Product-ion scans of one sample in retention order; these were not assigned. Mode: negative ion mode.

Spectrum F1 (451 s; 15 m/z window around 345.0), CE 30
343.30 (209)
340.20 (268)
339.33 (170)
339.20 (1000)
283.26 (150)
183.01 (705)
174.96 (151)
146.96 (262)
87.01 (190)
57.03 (187)

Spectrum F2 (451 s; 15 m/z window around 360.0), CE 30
338.96 (191)
310.92 (178)
174.95 (653)
164.93 (218)
160.98 (217)
158.98 (273)
146.96 (1000)
132.98 (251)
130.98 (400)
87.01 (223)

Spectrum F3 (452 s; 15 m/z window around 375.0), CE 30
326.90 (70)
304.91 (170)
264.90 (120)
210.07 (116)
196.94 (73)
174.95 (874)
146.96 (1000)
118.96 (86)
87.01 (76)
57.03 (83)

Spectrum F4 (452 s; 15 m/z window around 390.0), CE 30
385.19 (411)
326.90 (295)
264.90 (931)
236.90 (475)
174.96 (342)
146.96 (706)
97.06 (334)
87.01 (459)
83.05 (1000)
57.03 (493)

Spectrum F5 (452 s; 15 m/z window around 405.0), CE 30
174.95 (731)
164.93 (204)
158.98 (272)
148.96 (204)
146.96 (1000)
132.98 (201)
130.98 (525)
118.96 (201)
83.05 (243)
57.03 (292)

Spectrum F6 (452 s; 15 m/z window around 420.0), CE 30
276.92 (192)
174.95 (953)
164.93 (98)
160.98 (104)
158.98 (122)
146.96 (1000)
132.98 (122)
130.98 (142)
118.97 (120)
57.03 (107)

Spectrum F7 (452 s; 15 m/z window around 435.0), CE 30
340.92 (43)
304.91 (235)
264.90 (106)
174.95 (1000)
164.93 (58)
146.96 (933)
118.96 (67)
87.01 (46)
57.03 (52)

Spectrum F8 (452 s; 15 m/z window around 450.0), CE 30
382.86 (211)
354.93 (168)
338.95 (172)
264.90 (465)
236.90 (232)
174.95 (843)
146.96 (1000)
97.06 (274)
87.01 (272)
57.03 (278)

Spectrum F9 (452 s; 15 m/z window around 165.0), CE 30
136.93 (55)
132.98 (109)
130.98 (189)
118.96 (72)
104.99 (51)
102.99 (160)
68.99 (1000)

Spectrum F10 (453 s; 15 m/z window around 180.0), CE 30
174.96 (55)
146.96 (1000)
118.96 (580)

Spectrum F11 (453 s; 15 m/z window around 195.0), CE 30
186.97 (90)
182.98 (210)
168.96 (1000)
160.98 (220)
155.11 (172)
154.95 (284)
87.01 (115)
61.99 (431)
59.01 (149)
57.03 (104)

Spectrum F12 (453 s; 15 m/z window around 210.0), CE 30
207.01 (218)
204.03 (275)
197.99 (604)
183.98 (110)
182.98 (1000)
180.97 (236)
168.96 (738)
144.01 (620)
120.95 (128)
57.03 (130)

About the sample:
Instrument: Thermo Q Exactive Orbitrap
Method: negative ion mode, C18 reversed phase
Material: small molecule standard mixes
Run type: standard
Sample: chromatography: Reversed phase; Thermo Hypersil GOLD aQ C18 (100 x 2.1mm,1.9um); pulldowngroup: standards
Data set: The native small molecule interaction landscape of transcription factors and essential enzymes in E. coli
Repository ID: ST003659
